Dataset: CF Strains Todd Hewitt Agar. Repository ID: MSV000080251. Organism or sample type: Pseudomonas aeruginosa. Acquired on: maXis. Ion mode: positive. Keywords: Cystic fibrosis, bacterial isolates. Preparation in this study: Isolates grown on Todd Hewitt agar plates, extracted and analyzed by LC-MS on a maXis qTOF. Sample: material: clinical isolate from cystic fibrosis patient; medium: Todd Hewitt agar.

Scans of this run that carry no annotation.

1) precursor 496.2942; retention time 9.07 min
[62.009:124|115.075:105|129.067:120|157.082:126|221.106:117|255.163:145|369.218:153|405.352:111|411.217:124|450.283:105|454.498:103|478.106:105|494.532:103|496.297:999]

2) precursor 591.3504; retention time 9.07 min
[107.090:136|190.126:145|200.865:149|235.132:288|236.141:153|263.128:143|281.140:418|287.171:145|322.160:192|495.399:139|531.332:240|531.440:134|532.333:170|591.354:999]

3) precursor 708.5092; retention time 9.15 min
[163.924:230|195.180:247|277.100:230|350.994:230|437.182:291|495.271:281|551.327:586|552.329:603|565.521:372|607.394:999|608.396:501|663.462:366|664.461:281|706.529:352]

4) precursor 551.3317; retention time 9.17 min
[93.973:88|161.058:100|208.957:93|216.137:100|217.119:156|227.105:88|243.142:114|244.138:93|276.162:137|322.162:304|362.222:123|408.217:142|434.286:114|551.333:999]

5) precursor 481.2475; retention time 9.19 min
[159.086:112|161.094:136|172.131:125|192.110:185|204.086:125|208.130:125|209.096:140|239.234:114|285.160:112|291.109:134|313.203:155|368.202:114|425.183:200|481.244:999]

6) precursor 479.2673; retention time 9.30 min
[109.115:109|137.016:159|140.074:136|163.139:113|179.109:134|182.902:148|202.106:115|251.080:111|263.174:132|277.233:113|336.993:115|380.332:113|413.255:119|479.267:999]

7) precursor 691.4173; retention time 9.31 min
[99.081:110|109.102:82|117.094:88|239.240:94|279.120:88|549.496:104|550.493:117|551.504:294|552.499:118|687.441:85|688.440:145|688.497:81|689.438:82|691.419:999]

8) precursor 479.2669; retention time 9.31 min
[125.096:84|149.019:56|162.049:63|162.105:103|166.113:89|177.122:75|184.890:72|265.135:67|323.350:69|423.330:58|435.889:54|476.365:56|477.376:55|479.268:999]

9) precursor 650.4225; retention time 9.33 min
[284.145:170|304.151:230|312.212:136|326.153:242|344.169:164|456.294:332|478.281:188|568.424:530|569.424:200|590.401:486|591.405:302|592.405:164|647.419:141|650.420:999]

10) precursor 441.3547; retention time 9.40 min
[112.057:66|165.051:79|184.886:65|206.948:71|209.133:80|227.196:68|277.141:59|279.343:61|283.264:66|328.193:78|366.233:91|373.697:78|438.491:82|441.354:999]

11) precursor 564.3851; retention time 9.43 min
[121.104:158|258.139:192|324.257:202|370.260:487|392.235:222|452.251:282|453.250:178|482.385:304|483.384:194|504.366:370|525.307:216|561.319:264|562.487:158|564.385:999]

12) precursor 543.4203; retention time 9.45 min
[110.062:150|139.075:153|155.085:155|156.066:124|165.056:103|167.071:234|183.064:252|185.081:288|310.203:134|370.255:103|371.264:125|434.249:164|482.392:211|543.422:999]

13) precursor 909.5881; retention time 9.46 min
[101.031:145|124.093:129|162.077:508|242.287:209|246.146:256|247.160:135|311.255:209|524.914:127|575.502:999|576.511:499|576.584:183|685.437:169|737.474:157|909.590:203]

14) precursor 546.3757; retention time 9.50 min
[137.058:104|183.067:289|185.081:92|223.094:53|237.073:71|377.185:56|432.233:102|434.249:294|437.217:102|488.296:54|490.315:79|544.362:140|544.424:73|546.374:999]

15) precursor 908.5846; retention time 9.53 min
[95.001:201|162.075:344|241.178:184|242.284:642|243.285:398|244.133:280|246.148:787|339.312:176|432.206:176|463.302:181|575.499:999|576.506:597|685.437:227|904.540:189]

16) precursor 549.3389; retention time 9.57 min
[96.016:225|137.059:677|165.053:702|183.065:979|193.139:230|376.187:357|377.193:294|378.199:225|437.219:276|439.243:259|490.328:271|546.375:432|547.380:423|549.337:999]

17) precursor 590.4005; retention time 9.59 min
[78.894:103|83.085:111|86.098:114|177.086:121|260.125:144|310.309:179|366.153:301|367.155:103|415.241:108|427.261:106|478.276:240|479.276:124|588.475:113|590.398:999]

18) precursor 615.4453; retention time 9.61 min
[81.099:106|99.047:123|133.085:123|146.090:117|239.096:106|270.829:112|289.159:110|306.016:129|329.241:119|351.256:119|600.047:115|613.325:166|613.427:180|615.443:999]

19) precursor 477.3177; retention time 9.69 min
[135.128:95|145.104:65|147.115:67|153.054:341|155.066:74|237.173:65|251.067:67|253.072:65|311.295:167|365.195:304|366.200:86|371.241:69|451.304:64|477.316:999]

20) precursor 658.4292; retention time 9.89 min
[228.141:115|292.153:374|424.274:108|546.307:169|577.455:112|577.493:222|578.462:116|596.447:118|598.402:243|599.432:196|600.421:209|655.460:161|656.455:190|658.430:999]

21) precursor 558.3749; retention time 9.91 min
[191.114:221|209.112:251|234.110:180|254.135:239|386.231:306|388.239:207|446.253:336|447.254:200|498.358:573|499.359:228|500.367:198|555.412:232|556.406:219|558.373:999]

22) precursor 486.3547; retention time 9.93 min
[148.110:121|149.123:119|210.091:117|262.106:254|317.135:202|321.126:146|321.173:122|331.186:121|373.184:268|374.230:601|375.231:203|434.259:223|483.378:265|486.354:999]

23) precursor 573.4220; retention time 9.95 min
[177.088:206|220.133:82|247.104:170|248.090:268|248.127:111|266.135:97|331.235:108|359.230:115|400.244:92|461.298:441|465.245:118|513.373:125|571.435:127|573.421:999]

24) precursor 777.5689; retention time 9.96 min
[117.089:320|175.104:139|175.129:198|213.118:131|219.171:346|288.187:192|443.362:135|602.412:219|718.487:139|773.530:221|773.591:154|774.595:226|775.540:171|777.565:999]

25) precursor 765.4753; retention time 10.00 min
[237.111:200|278.187:144|283.115:235|286.175:173|293.178:145|423.278:168|477.321:154|593.335:233|704.461:129|705.455:307|706.451:198|762.500:147|763.458:429|765.477:999]

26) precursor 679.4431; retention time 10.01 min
[132.097:240|195.103:280|237.073:471|465.325:229|477.317:536|495.266:297|551.328:454|567.304:391|577.461:233|607.383:425|663.448:492|664.456:244|677.417:879|679.437:999]

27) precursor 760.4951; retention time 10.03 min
[132.106:121|167.070:104|256.158:105|263.082:116|283.115:131|293.175:203|320.149:113|374.942:113|429.313:118|588.364:105|704.432:123|727.354:115|758.472:201|760.497:999]

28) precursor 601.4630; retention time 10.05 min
[108.083:70|149.062:80|162.046:69|283.823:84|394.222:65|413.279:66|421.254:95|436.025:64|487.322:116|498.285:97|500.304:65|500.729:70|580.477:78|601.464:999]

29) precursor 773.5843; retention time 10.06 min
[161.086:120|175.145:124|185.118:139|186.126:151|219.174:202|244.162:132|286.179:134|288.194:254|289.199:134|387.232:162|552.072:141|569.480:122|771.489:134|773.590:999]

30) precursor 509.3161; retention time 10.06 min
[81.072:146|157.104:99|256.263:219|283.260:117|371.155:177|437.903:121|457.290:101|461.431:107|480.368:103|488.854:101|496.438:104|507.329:118|507.345:127|509.315:999]

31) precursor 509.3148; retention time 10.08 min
[132.104:120|149.026:141|169.085:122|189.072:118|193.051:120|199.130:115|225.139:151|285.812:118|381.201:134|445.848:113|457.304:141|506.350:124|507.322:371|509.315:999]

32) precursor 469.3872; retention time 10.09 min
[115.075:72|128.143:71|135.114:77|179.104:81|199.001:70|267.766:71|289.179:82|311.097:81|341.882:75|355.092:82|449.452:98|466.541:75|467.520:71|469.385:999]

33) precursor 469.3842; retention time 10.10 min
[107.092:34|153.054:36|172.032:34|239.151:36|313.087:45|316.166:36|329.185:35|355.082:35|431.376:34|432.442:34|448.399:40|466.526:36|467.378:49|469.384:999]

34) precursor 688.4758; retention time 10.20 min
[214.080:57|234.148:47|251.089:114|269.110:60|308.156:69|404.192:52|519.297:50|577.364:70|628.449:100|632.438:60|633.489:52|685.432:274|686.449:316|688.474:999]

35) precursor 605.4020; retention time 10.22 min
[148.075:220|258.146:179|276.159:562|280.156:229|288.230:174|322.165:634|323.165:210|422.257:171|434.292:166|435.296:179|451.266:208|493.283:246|603.405:195|605.406:999]

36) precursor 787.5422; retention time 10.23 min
[132.099:278|175.133:225|260.164:386|287.191:158|617.014:154|644.739:152|650.466:154|705.586:172|706.534:172|727.513:549|728.514:195|772.408:204|778.625:172|787.543:999]

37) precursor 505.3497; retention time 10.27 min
[82.074:235|139.112:251|179.102:228|243.128:211|281.108:235|316.167:211|393.227:312|394.229:335|432.691:225|458.268:245|503.283:999|503.322:372|503.377:218|505.349:660]

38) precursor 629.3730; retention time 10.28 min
[111.083:164|132.101:210|193.053:146|320.111:215|432.231:314|450.313:150|483.014:162|516.361:308|521.306:153|544.357:173|627.361:169|627.426:273|627.658:166|629.372:999]

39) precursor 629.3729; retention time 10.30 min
[95.064:165|132.103:167|194.086:160|204.988:154|239.055:288|347.192:257|432.235:336|487.828:154|501.376:204|543.380:193|544.369:211|585.505:180|627.431:182|629.370:999]

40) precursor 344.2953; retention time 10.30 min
[202.121:125|215.135:95|231.156:95|258.190:123|271.931:97|273.164:97|308.068:113|320.383:116|328.261:507|329.270:365|330.261:134|342.247:157|342.383:125|344.297:999]

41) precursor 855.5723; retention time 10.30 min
[379.205:103|415.218:170|416.219:265|421.262:180|478.322:128|683.414:109|688.472:212|689.485:222|691.419:220|712.981:99|795.550:106|851.537:130|853.575:156|855.572:999]

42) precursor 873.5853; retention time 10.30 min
[82.946:118|175.131:201|222.110:123|320.868:126|334.164:121|441.369:111|535.452:113|638.392:113|696.531:121|777.070:135|791.573:162|813.560:219|814.580:138|873.580:999]

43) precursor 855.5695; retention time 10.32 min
[260.164:310|311.223:163|341.219:153|415.225:172|433.228:159|434.224:245|572.384:172|591.343:149|688.466:163|691.437:272|692.448:224|797.561:157|853.534:253|855.572:999]

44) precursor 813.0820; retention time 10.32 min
[115.076:572|117.091:841|175.133:999|186.125:887|235.156:769|244.164:717|273.191:782|291.215:585|303.212:545|380.164:795|421.260:638|727.476:683|810.507:841|811.495:579]

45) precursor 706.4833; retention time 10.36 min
[260.167:128|288.110:162|434.288:140|534.341:182|576.347:127|594.352:127|608.393:141|624.479:154|646.461:371|647.462:287|649.404:179|664.453:133|703.540:174|706.482:999]

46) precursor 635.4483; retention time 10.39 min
[307.109:83|363.174:115|393.188:93|409.182:102|419.237:110|475.298:109|505.305:81|521.305:147|522.320:109|523.321:166|524.330:84|574.445:76|633.435:480|635.449:999]

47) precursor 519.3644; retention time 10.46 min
[132.104:83|159.124:78|177.090:104|190.899:82|224.164:91|277.110:96|307.104:175|363.171:232|407.242:271|408.243:114|516.356:120|517.367:216|517.453:107|519.361:999]

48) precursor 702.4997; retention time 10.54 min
[87.045:198|115.075:124|319.126:166|323.112:138|477.239:119|488.808:131|537.994:124|589.372:215|590.398:191|646.462:259|664.931:119|698.944:194|700.468:418|702.502:999]

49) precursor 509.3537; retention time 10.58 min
[197.087:146|239.156:158|249.048:130|262.093:141|275.144:148|283.264:139|312.239:184|313.198:137|318.785:191|397.238:273|469.335:181|475.269:139|507.318:226|509.355:999]

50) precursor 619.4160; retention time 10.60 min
[105.066:138|106.063:148|117.095:156|206.138:158|211.080:136|240.200:182|291.203:186|507.286:146|511.260:136|559.522:140|616.582:164|617.408:168|617.461:190|619.412:999]

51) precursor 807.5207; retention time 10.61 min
[184.888:146|189.098:121|195.110:153|274.178:222|307.111:127|311.119:161|388.242:199|413.168:119|596.335:117|739.563:123|748.554:128|804.538:180|805.515:537|807.517:999]

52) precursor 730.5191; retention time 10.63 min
[178.110:240|195.150:251|214.150:278|283.106:281|379.210:463|600.383:388|618.392:367|685.431:258|686.434:333|687.445:288|727.522:463|727.966:275|728.485:563|730.518:999]

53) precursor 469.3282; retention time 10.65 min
[116.052:435|127.110:435|135.114:435|177.160:435|183.895:516|200.189:644|209.159:508|216.092:427|284.154:459|355.084:427|371.163:475|406.683:451|435.848:548|469.330:999]

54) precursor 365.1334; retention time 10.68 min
[105.077:766|122.095:534|135.045:630|175.183:575|183.184:657|184.894:547|312.177:931|324.322:931|338.340:602|341.389:630|349.317:848|350.321:588|351.773:725|363.169:999]

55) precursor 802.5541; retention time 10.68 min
[115.075:168|132.106:165|186.128:180|226.957:165|261.164:165|303.205:165|311.111:419|341.205:183|427.273:170|741.535:385|799.374:175|800.516:269|800.564:244|802.558:999]

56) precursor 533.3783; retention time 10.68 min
[118.091:150|281.295:243|282.276:999|299.302:259|347.175:134|371.210:154|378.293:191|422.818:134|485.304:141|487.404:139|531.267:148|531.328:188|531.389:136|533.379:241]

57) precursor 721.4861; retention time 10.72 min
[261.200:114|267.090:132|285.095:130|291.221:152|341.158:114|577.520:152|621.416:132|661.443:110|662.487:116|685.424:138|718.428:170|718.532:132|719.472:429|721.487:999]

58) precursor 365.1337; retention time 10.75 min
[81.072:999|97.102:640|119.070:812|137.062:640|149.133:812|166.157:983|184.168:890|211.133:999|275.103:905|324.356:812|349.310:843|349.340:937|350.322:656|352.386:702]

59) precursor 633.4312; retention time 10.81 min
[166.125:116|223.061:116|308.178:124|313.266:108|330.282:105|447.222:105|506.929:110|521.309:314|522.314:220|544.360:108|630.546:118|631.398:263|631.445:134|633.433:999]

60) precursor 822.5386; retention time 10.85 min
[207.145:251|213.084:291|219.177:354|226.950:269|265.105:401|283.119:498|317.305:254|545.353:241|601.433:251|649.457:251|760.526:357|819.533:639|820.543:777|822.538:999]

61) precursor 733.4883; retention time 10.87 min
[89.058:171|99.082:282|158.963:134|206.135:264|260.169:126|287.181:138|450.311:132|566.254:130|609.948:132|682.980:132|730.506:229|730.579:138|731.535:253|733.483:999]

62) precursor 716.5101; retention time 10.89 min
[123.037:116|200.121:119|207.139:124|329.275:119|335.216:226|336.220:138|371.417:116|519.366:141|561.410:140|587.554:140|591.480:191|702.399:141|713.496:141|716.511:999]

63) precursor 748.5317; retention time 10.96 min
[157.125:101|228.086:74|330.145:66|340.206:75|493.230:65|554.408:116|576.387:66|636.400:88|666.529:117|688.510:176|689.514:318|745.572:94|746.531:87|748.533:999]

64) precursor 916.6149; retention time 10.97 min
[211.176:129|251.134:116|320.867:105|378.189:267|412.081:109|493.340:105|554.403:100|809.537:107|835.057:105|860.562:112|913.643:103|914.591:221|914.665:107|916.615:999]

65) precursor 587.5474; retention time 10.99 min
[90.972:65|147.038:62|189.113:62|226.178:59|233.191:70|248.288:58|284.815:91|311.299:110|315.244:59|439.882:65|530.572:59|533.332:74|585.473:100|587.547:999]

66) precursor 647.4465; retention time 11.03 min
[190.124:172|276.155:168|286.139:343|287.146:212|304.152:240|322.164:261|332.220:130|350.164:165|360.219:147|378.225:273|407.229:166|434.286:137|535.323:270|647.447:999]

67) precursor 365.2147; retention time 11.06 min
[102.113:248|123.071:516|183.235:287|209.164:418|225.108:248|251.176:320|256.320:183|298.320:353|312.390:999|326.924:163|349.405:242|363.400:242]

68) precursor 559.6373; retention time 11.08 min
[93.127:135|196.144:184|266.068:122|267.171:124|291.312:169|307.333:138|347.120:133|417.365:124|515.424:171|517.272:169|536.972:122|557.496:124|557.567:193|559.642:999]

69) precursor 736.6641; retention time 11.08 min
[237.126:230|239.142:297|240.144:125|288.253:236|454.382:123|563.479:116|624.525:136|647.567:143|675.627:159|676.651:126|717.309:146|733.650:320|734.651:299|736.670:999]

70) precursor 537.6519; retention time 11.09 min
[111.138:150|158.996:159|176.104:126|211.162:118|239.293:148|275.014:120|282.340:999|283.345:179|299.369:266|311.373:126|441.310:140|451.340:118|465.347:131|533.991:124]

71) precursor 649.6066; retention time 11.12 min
[193.091:165|211.108:221|213.118:118|229.120:213|240.188:99|286.204:246|304.222:124|322.235:113|351.236:114|425.303:107|475.405:106|535.440:174|647.587:919|649.603:999]

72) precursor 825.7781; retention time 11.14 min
[148.186:236|285.185:258|294.210:229|332.225:217|334.234:465|335.243:254|393.957:267|699.607:226|718.613:286|768.695:437|821.734:258|822.710:308|823.756:280|825.776:999]

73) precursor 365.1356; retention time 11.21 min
[88.074:390|90.976:313|130.158:347|183.187:999|184.897:313|186.050:381|199.147:398|211.034:356|221.112:423|307.154:212|343.272:525|360.311:330|363.177:313|363.287:296]

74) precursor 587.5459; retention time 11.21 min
[117.093:91|123.043:123|137.134:94|176.070:120|180.958:91|198.107:118|249.153:104|311.285:96|363.260:113|368.328:94|552.867:104|585.436:102|585.488:134|587.552:999]

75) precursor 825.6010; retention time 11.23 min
[118.085:275|300.191:291|332.150:279|334.168:627|335.176:372|352.176:667|353.172:485|389.202:336|477.317:396|478.324:324|610.466:409|717.845:275|821.588:412|825.594:999]

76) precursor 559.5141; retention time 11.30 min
[107.966:328|231.059:306|241.119:316|252.960:344|263.124:300|289.946:409|311.236:300|358.942:328|469.305:338|482.239:316|515.321:398|540.313:316|557.479:458|559.515:999]

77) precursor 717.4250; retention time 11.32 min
[122.066:134|173.118:102|211.086:106|215.146:114|299.003:112|452.275:107|497.279:999|498.277:315|605.474:111|659.486:111|661.373:152|715.021:155|715.526:121|717.415:329]

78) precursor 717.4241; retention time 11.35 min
[123.044:140|178.164:129|195.139:283|216.034:125|228.153:123|441.221:119|497.278:999|498.283:511|499.273:125|526.336:137|546.450:119|579.109:117|661.371:183|717.428:478]

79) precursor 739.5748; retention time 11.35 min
[226.955:170|290.139:230|306.132:337|308.149:999|436.260:168|570.381:179|575.431:222|576.427:187|589.302:247|630.393:264|645.366:213|735.461:175|736.488:164|737.497:182]

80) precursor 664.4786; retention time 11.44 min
[89.060:60|186.125:60|225.079:71|226.945:108|484.161:65|510.556:60|550.344:63|601.447:75|627.343:75|660.519:138|661.461:999|661.587:60|662.463:757|664.476:288]

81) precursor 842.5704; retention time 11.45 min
[87.046:688|200.110:341|226.952:357|258.156:352|301.175:403|329.230:377|639.463:347|762.617:443|763.635:443|783.582:484|784.594:387|840.604:454|840.650:418|842.568:999]

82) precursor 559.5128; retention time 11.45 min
[145.070:168|169.051:168|201.118:176|252.126:224|286.106:179|365.163:181|449.279:163|457.266:165|459.276:160|515.321:229|518.351:173|557.432:354|557.474:240|559.514:999]

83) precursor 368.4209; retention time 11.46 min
[87.000:55|171.075:48|176.067:56|184.885:64|234.984:51|240.902:49|246.161:50|248.941:51|267.264:64|284.263:45|324.321:199|325.326:47|366.326:75|368.421:999]

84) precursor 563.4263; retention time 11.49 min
[98.985:222|282.282:290|310.306:259|311.310:215|323.943:222|341.995:235|345.161:215|451.309:355|504.752:249|516.323:331|560.516:661|561.324:723|561.387:320|563.424:999]

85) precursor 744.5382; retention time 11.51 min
[226.948:175|278.134:171|306.137:169|463.908:141|510.404:137|576.382:231|576.425:190|666.523:320|682.501:137|688.513:248|702.409:431|742.522:416|742.590:162|744.539:999]

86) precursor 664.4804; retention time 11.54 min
[107.085:134|225.072:381|227.091:247|437.204:187|489.322:138|495.268:136|549.337:230|551.345:185|602.442:208|603.458:142|660.497:160|661.463:999|662.462:804|664.483:733]

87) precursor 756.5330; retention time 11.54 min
[87.040:127|117.095:124|228.182:135|247.195:122|274.153:124|317.177:193|349.272:118|392.929:113|419.224:115|495.261:131|513.241:126|584.401:133|699.285:127|756.538:999]

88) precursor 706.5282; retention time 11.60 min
[98.070:124|186.132:122|200.111:131|218.928:120|258.149:173|259.152:122|260.164:999|261.169:185|263.168:127|437.293:118|482.267:127|686.437:131|703.530:129|706.520:350]

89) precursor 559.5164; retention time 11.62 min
[126.032:257|179.102:209|231.102:215|266.935:212|295.181:222|355.314:260|393.202:202|446.247:212|457.313:235|515.326:283|516.334:350|557.430:459|557.583:206|559.519:999]

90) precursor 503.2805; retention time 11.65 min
[149.091:160|153.086:127|175.038:197|181.045:139|184.894:150|184.920:173|261.074:127|284.136:127|303.159:143|457.270:273|458.272:194|500.414:132|501.375:183|503.279:999]

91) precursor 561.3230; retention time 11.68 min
[96.925:135|118.088:150|157.041:129|175.032:133|205.089:131|282.284:207|313.846:140|362.202:125|515.315:229|516.313:131|559.381:796|559.470:216|559.512:408|561.320:999]
